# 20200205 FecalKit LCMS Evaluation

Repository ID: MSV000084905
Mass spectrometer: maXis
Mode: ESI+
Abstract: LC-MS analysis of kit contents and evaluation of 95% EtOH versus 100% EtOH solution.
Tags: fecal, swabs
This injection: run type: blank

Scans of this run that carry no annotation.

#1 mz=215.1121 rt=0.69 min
{"mzs": [128.926,131.906,132.864,133.051,133.903,138.991,143.013,152.983,153.067,155.067,158.007,177.001,189.953,215.112],
 "intensities": [4,2,2,4,3,3,3,3,4,4,4,5,4,100]}

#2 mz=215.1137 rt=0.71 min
{"mzs": [112.961,123.926,125.961,126.964,131.904,151.955,157.009,157.057,158.007,158.066,158.948,167.898,173.050,176.918,183.063,215.112],
 "intensities": [4,3,4,16,13,4,3,4,4,4,3,4,4,4,4,100]}

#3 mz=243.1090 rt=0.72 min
{"mzs": [114.892,150.139,163.128,180.955,188.898,189.970,195.985,198.088,202.881,212.958,215.115,216.106,224.990,225.995,226.883,230.912,239.009,243.111],
 "intensities": [4,3,3,7,4,4,3,10,3,4,20,9,3,4,4,4,4,100]}

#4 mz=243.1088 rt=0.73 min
{"mzs": [115.009,124.973,135.053,140.936,142.979,156.867,158.948,167.895,181.059,186.047,204.984,208.065,215.114,218.917,219.966,225.924,235.949,243.110],
 "intensities": [7,5,5,5,5,7,5,5,5,10,5,6,11,7,5,7,8,100]}

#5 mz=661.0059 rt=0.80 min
{"mzs": [148.014,252.914,258.985,262.940,377.019,458.775,501.814,524.905,534.669,539.999,541.960,561.298,567.248,604.655,615.346,619.253,622.028,632.938],
 "intensities": [100,81,92,83,65,67,69,90,58,81,85,71,77,75,69,83,60,63]}

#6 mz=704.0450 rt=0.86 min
{"mzs": [86.064,322.896,330.343,350.931,358.808,384.948,414.740,498.757,507.132,602.019,612.882,624.736,644.012,645.014,647.004,647.105,658.845,685.967],
 "intensities": [5,5,7,5,7,7,5,5,5,16,5,8,100,21,5,5,6,7]}

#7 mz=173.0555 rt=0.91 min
{"mzs": [84.928,90.874,103.981,113.916,116.024,122.003,126.966,129.982,131.905,131.981,132.981,136.936,149.992,150.062,153.927,154.079,160.938,173.056],
 "intensities": [30,5,7,5,5,10,5,6,20,100,5,5,46,7,5,5,7,11]}

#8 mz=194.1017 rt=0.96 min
{"mzs": [89.031,98.967,115.934,122.036,134.922,135.020,137.070,146.914,148.976,150.972,152.932,175.075,176.966,194.100],
 "intensities": [6,8,8,8,9,55,3,8,7,7,8,5,7,100]}

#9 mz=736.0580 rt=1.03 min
{"mzs": [115.010,145.013,160.988,214.907,447.334,447.937,461.847,550.718,593.976,601.762,603.794,611.210,622.026,644.010,645.008,646.036,673.937,732.719],
 "intensities": [26,8,9,10,7,8,8,9,8,10,13,9,7,100,26,13,8,9]}

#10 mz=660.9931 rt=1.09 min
{"mzs": [173.058,311.930,339.142,377.219,416.986,493.125,501.952,514.782,524.831,531.331,547.808,548.874,566.699,592.250,595.345,622.027,646.911,660.984],
 "intensities": [58,57,83,51,52,49,54,48,38,51,41,51,45,51,100,58,41,61]}

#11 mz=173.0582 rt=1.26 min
{"mzs": [87.982,98.975,108.962,113.034,118.993,119.994,125.965,126.953,131.907,131.977,148.958,149.918,149.994,154.916,154.976,173.056],
 "intensities": [7,6,8,8,10,12,19,8,21,100,5,18,50,8,7,23]}

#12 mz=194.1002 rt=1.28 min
{"mzs": [107.023,112.962,118.989,130.981,135.023,136.900,139.965,148.991,152.923,159.029,170.943,176.993,194.099],
 "intensities": [7,4,4,8,24,6,9,8,10,9,8,9,100]}

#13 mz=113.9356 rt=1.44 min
{"mzs": [90.917,100.919,102.964,113.938],
 "intensities": [10,10,10,100]}

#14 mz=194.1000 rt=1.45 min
{"mzs": [95.041,114.894,131.979,133.000,133.909,135.017,136.024,154.949,166.064,167.000,174.960,194.100],
 "intensities": [17,11,9,9,9,35,19,5,9,10,5,100]}

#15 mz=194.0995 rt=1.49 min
{"mzs": [84.928,107.023,115.931,129.970,130.974,132.882,132.946,134.937,135.018,136.021,136.909,146.019,148.966,152.940,158.987,170.944,171.932,194.100],
 "intensities": [8,10,12,7,12,6,8,9,24,8,6,11,10,13,9,5,5,100]}

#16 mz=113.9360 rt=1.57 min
{"mzs": [89.971,100.914,113.938],
 "intensities": [9,29,100]}

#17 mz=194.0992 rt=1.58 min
{"mzs": [89.030,135.018,136.992,146.916,148.967,148.998,149.075,151.927,153.929,164.959,170.953,172.944,194.100],
 "intensities": [8,48,5,10,12,16,12,9,11,10,11,11,100]}

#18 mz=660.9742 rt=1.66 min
{"mzs": [245.923,249.883,335.065,373.341,375.885,456.469,508.784,513.266,526.793,527.277,571.744,576.451,578.761,594.740,611.437,612.455,616.370,640.994],
 "intensities": [51,59,51,59,47,66,81,56,54,80,51,78,54,49,100,54,59,85]}

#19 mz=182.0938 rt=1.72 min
{"mzs": [84.930,96.946,97.940,101.923,111.944,113.939,131.949,135.960,139.941,140.943,141.935,142.937,144.935,151.046,152.936,159.947,165.068,169.006],
 "intensities": [6,6,100,6,7,19,6,6,6,8,98,5,7,6,9,55,6,5]}

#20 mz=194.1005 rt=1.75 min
{"mzs": [89.031,108.937,113.916,123.013,125.940,134.918,134.943,135.020,148.989,149.991,159.967,164.966,170.956,174.960,179.976,194.100],
 "intensities": [10,3,4,6,4,4,5,31,5,5,5,6,4,5,4,100]}

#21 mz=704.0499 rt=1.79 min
{"mzs": [107.941,226.962,237.111,244.957,292.843,394.793,489.195,502.727,516.883,553.786,598.752,605.951,621.995,644.009,645.023,662.676,672.394,685.967],
 "intensities": [4,6,5,5,5,4,4,4,4,4,4,4,4,100,11,5,4,4]}

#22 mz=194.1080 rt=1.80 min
{"mzs": [98.946,99.947,120.057,128.958,130.864,131.925,135.020,138.977,141.945,157.960,161.031,165.965,171.942,176.914,177.084],
 "intensities": [19,23,16,20,11,15,100,20,15,20,18,15,14,15,21]}

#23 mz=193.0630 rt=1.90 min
{"mzs": [107.925,109.964,109.984,110.982,133.040,135.019,146.955,148.991,150.925,152.941,156.999,164.963,169.029,174.960,175.962,177.802,193.063],
 "intensities": [23,18,18,17,25,98,20,12,26,27,24,16,20,13,17,13,100]}

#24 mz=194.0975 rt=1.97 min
{"mzs": [83.922,109.926,134.922,135.022,135.061,136.994,149.003,150.960,151.934,152.942,162.990,166.845,170.004,170.951,181.963,187.976,189.027,194.100],
 "intensities": [6,7,7,11,9,5,6,5,5,11,8,6,9,5,9,9,6,100]}

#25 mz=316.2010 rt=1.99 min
{"mzs": [81.038,86.065,102.063,118.060,123.091,149.113,178.912,211.053,213.900,232.932,241.056,265.167,273.085,277.038,293.895,298.983,300.200,316.202],
 "intensities": [7,7,35,7,20,8,9,9,8,8,7,7,8,7,8,10,7,100]}

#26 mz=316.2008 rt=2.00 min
{"mzs": [79.022,102.062,103.069,130.978,150.920,164.982,167.907,198.962,206.978,234.114,249.912,250.823,269.896,279.025,284.927,300.203,303.888,316.202],
 "intensities": [6,53,12,6,5,5,6,6,6,8,7,5,5,5,6,5,5,100]}

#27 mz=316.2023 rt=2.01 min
{"mzs": [97.036,102.063,103.067,123.092,212.902,216.167,226.229,232.913,258.928,265.907,268.226,274.962,279.842,279.876,281.998,287.902,294.049,316.201],
 "intensities": [4,25,4,16,4,3,5,4,4,4,5,4,3,5,4,4,6,100]}

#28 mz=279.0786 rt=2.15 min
{"mzs": [92.020,108.017,122.046,123.056,124.062,125.069,154.047,155.052,155.989,186.015,196.847,204.026,205.027,213.097,213.920,225.090,259.944,279.079],
 "intensities": [6,9,3,2,29,3,2,2,20,23,2,15,2,7,2,2,2,100]}

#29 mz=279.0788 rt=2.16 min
{"mzs": [92.021,94.035,108.018,122.046,124.062,125.064,155.990,156.993,186.015,187.017,188.011,204.026,205.027,213.096,214.099,279.079],
 "intensities": [5,1,9,2,22,2,17,2,17,1,1,17,1,4,1,100]}

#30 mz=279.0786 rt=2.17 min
{"mzs": [92.020,108.018,122.045,124.062,125.065,155.990,156.996,157.986,186.014,187.017,188.015,204.026,205.028,206.022,213.097,279.079],
 "intensities": [6,8,1,26,2,20,1,1,22,2,1,19,1,1,5,100]}
